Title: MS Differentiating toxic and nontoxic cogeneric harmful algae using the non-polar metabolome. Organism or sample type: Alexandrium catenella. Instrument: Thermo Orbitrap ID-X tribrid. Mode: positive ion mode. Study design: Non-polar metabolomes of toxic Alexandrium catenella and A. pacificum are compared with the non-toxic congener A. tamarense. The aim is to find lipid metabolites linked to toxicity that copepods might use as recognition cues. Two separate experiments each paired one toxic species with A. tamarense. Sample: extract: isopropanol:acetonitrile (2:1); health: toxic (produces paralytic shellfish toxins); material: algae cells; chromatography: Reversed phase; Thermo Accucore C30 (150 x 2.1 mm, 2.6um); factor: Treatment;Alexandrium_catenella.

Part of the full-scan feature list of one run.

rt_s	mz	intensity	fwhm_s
252	684.552	9.9e5	6
252	790.538	8.3e5	4
252	958.677	1.6e6	4
252	930.645	1.5e6	4
252	1000.724	1.4e6	4
252	1014.739	9.3e5	4
253	826.619	4.7e6	4
253	425.447	4.1e6	4
253	512.551	1.6e6	4
253	526.567	1.1e6	4
253	820.594	7.0e5	4
253	1017.717	6.1e5	9
253	766.583	4.9e6	4
253	788.565	1.0e6	4
253	934.646	6.8e5	5
254	764.544	1.5e6	5
255	714.588	6.9e5	6
255	518.478	6.0e5	4
256	802.619	1.2e6	4
256	604.494	1.8e6	4
256	609.449	7.1e5	4
257	775.533	3.4e6	4
257	1094.844	2.5e6	5
257	685.480	1.9e6	4
257	708.556	1.5e6	4
257	784.630	1.2e6	4
257	798.609	6.7e5	4
257	1008.756	6.5e5	6
257	995.704	6.3e5	11
258	554.478	8.0e5	5
259	768.635	2.9e6	4
259	602.514	1.4e6	6
259	1260.767	1.2e6	6
259	810.573	1.2e6	4
259	827.599	6.4e5	5
260	413.266	6.1e5	22
260	668.619	1.2e6	4
260	973.691	7.9e5	9
261	657.481	5.6e5	6
261	680.557	9.5e5	6
